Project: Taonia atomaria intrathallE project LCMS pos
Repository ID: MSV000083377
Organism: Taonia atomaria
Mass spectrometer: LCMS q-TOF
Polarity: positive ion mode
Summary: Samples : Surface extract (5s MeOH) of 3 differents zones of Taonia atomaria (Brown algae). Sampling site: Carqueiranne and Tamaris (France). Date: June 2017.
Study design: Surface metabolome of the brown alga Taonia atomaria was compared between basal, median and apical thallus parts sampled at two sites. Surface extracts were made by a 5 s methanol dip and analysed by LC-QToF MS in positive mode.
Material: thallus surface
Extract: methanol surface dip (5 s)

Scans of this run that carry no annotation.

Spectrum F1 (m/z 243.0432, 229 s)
    (243.0470 6.05)
    (225.9952 11.94)
    (222.9595 5.50)
    (209.0426 5.89)
    (207.9859 27.95)
    (202.9783 11.23)
    (199.9967 6.52)
    (187.0217 7.31)
    (184.9699 100.00)
    (174.9839 5.50)
    (166.9587 38.96)
    (155.9866 5.81)
    (154.9643 5.42)
    (143.0327 9.50)
    (121.1009 5.34)
    (109.0273 6.92)
    (92.9962 6.37)
    (85.0641 6.60)

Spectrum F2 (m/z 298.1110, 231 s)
    (231.0508 6.95)
    (217.0342 3.42)
    (173.0345 3.03)
    (172.0315 7.60)
    (171.0286 100.00)
    (157.0116 3.98)
    (143.0334 19.45)
    (121.0837 4.00)
    (120.0807 3.44)
    (115.0387 11.54)
    (101.0235 3.07)
    (75.0437 3.94)

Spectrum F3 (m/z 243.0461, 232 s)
    (228.9944 4.03)
    (226.0054 4.15)
    (207.9857 9.40)
    (202.9797 11.66)
    (198.0016 5.74)
    (185.9703 7.51)
    (184.9691 100.00)
    (174.9661 4.88)
    (171.0340 4.27)
    (167.9569 4.39)
    (166.9580 31.45)
    (156.9740 6.65)
    (149.9831 5.31)
    (138.9639 4.88)
    (136.9545 4.52)
    (130.0078 5.19)
    (95.0858 4.76)
    (81.0755 4.09)

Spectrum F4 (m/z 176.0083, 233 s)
    (171.0345 3.50)
    (158.0023 4.94)
    (152.9966 10.30)
    (148.0181 39.62)
    (143.0128 4.23)
    (134.9866 4.59)
    (130.0078 9.49)
    (125.0021 100.00)
    (120.0233 8.14)
    (116.9760 76.42)
    (106.9917 92.29)
    (97.0076 56.30)
    (88.9810 4.11)
    (78.9969 25.61)
    (72.9862 7.18)
    (63.0021 4.88)

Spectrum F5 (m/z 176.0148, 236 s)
    (176.0130 7.47)
    (158.0027 6.12)
    (152.9975 4.03)
    (148.0182 37.18)
    (143.0130 4.00)
    (134.9868 4.34)
    (130.0079 9.41)
    (125.0023 96.97)
    (120.0230 6.37)
    (116.9760 80.57)
    (106.9917 100.00)
    (97.9684 3.65)
    (97.0075 60.16)
    (88.9812 6.37)
    (78.9970 27.32)
    (72.9859 4.88)
    (63.0022 5.74)

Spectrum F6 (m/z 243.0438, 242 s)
    (225.9971 6.62)
    (207.9857 31.52)
    (202.9805 10.50)
    (201.9713 5.84)
    (200.9972 7.08)
    (198.0010 12.61)
    (194.9925 5.60)
    (184.9685 100.00)
    (177.9567 7.78)
    (174.9862 18.75)
    (169.0134 5.84)
    (166.9586 29.03)
    (159.9682 8.72)
    (156.9735 9.11)
    (143.0349 5.84)
    (138.9632 5.68)
    (69.0694 5.68)
    (58.0645 11.68)

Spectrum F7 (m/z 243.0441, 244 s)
    (207.9837 21.85)
    (198.9839 8.03)
    (193.0295 4.54)
    (189.0055 7.22)
    (184.9683 100.00)
    (177.9542 5.79)
    (174.9855 7.78)
    (166.9586 24.41)
    (154.9632 5.60)
    (148.9767 4.73)
    (139.0171 4.30)
    (138.9656 5.42)
    (135.1154 4.36)
    (133.1039 5.04)
    (131.9747 6.04)
    (128.9513 5.48)
    (127.0377 5.23)
    (56.9648 4.61)

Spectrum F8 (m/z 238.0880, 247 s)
    (236.1485 19.69)
    (212.9643 16.04)
    (184.9694 20.34)
    (183.9123 12.51)
    (159.0289 39.23)
    (145.1015 19.69)
    (105.0553 19.42)
    (103.0393 10.69)
    (93.0695 12.51)
    (91.0390 11.74)
    (89.0219 13.82)
    (87.0438 100.00)
    (81.0693 13.17)
    (73.0289 96.63)
    (71.0125 22.29)
    (61.0273 10.30)
    (55.0179 67.92)
    (45.0331 28.30)

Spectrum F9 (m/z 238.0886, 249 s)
    (212.9669 14.81)
    (197.1166 9.55)
    (194.9545 9.27)
    (166.9583 10.41)
    (161.1334 9.55)
    (159.0281 17.00)
    (149.0960 11.55)
    (129.0187 8.22)
    (117.0170 9.65)
    (105.0539 15.86)
    (103.0375 13.66)
    (89.0595 12.89)
    (88.0468 10.31)
    (87.0441 100.00)
    (75.0434 13.85)
    (73.0281 75.15)
    (69.0706 11.75)
    (55.0176 76.61)

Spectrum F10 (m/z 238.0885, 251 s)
    (212.9651 8.03)
    (192.9950 6.49)
    (184.9693 11.23)
    (161.0443 8.90)
    (159.1166 7.15)
    (159.0299 12.40)
    (147.1159 12.84)
    (135.1164 13.85)
    (107.0855 7.81)
    (105.0546 19.91)
    (103.0391 14.81)
    (95.0487 6.63)
    (93.0697 13.21)
    (91.0385 10.80)
    (87.0445 100.00)
    (73.0284 78.32)
    (58.0657 9.99)
    (55.0180 37.13)

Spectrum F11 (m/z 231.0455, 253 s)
    (172.0320 9.89)
    (171.0285 33.76)
    (163.9405 8.12)
    (159.9706 12.70)
    (145.9291 9.11)
    (143.0340 25.54)
    (141.9594 9.99)
    (131.9731 20.29)
    (116.0414 8.48)
    (115.0391 100.00)
    (113.0235 10.56)
    (99.0436 13.01)
    (97.9685 22.11)
    (85.0275 9.78)
    (84.9595 8.59)
    (75.0438 19.04)
    (68.9967 25.02)
    (47.0495 17.69)

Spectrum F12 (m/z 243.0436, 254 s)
    (210.9835 5.73)
    (207.9849 36.55)
    (201.0405 5.81)
    (197.9997 5.73)
    (194.0526 5.44)
    (189.0007 14.00)
    (185.9733 5.58)
    (184.9691 100.00)
    (177.9603 5.14)
    (174.9853 12.88)
    (169.0123 38.21)
    (167.0668 5.14)
    (166.9582 32.91)
    (159.9449 5.88)
    (130.0077 5.44)
    (127.9577 5.51)
    (81.0706 11.10)
    (72.0805 5.36)
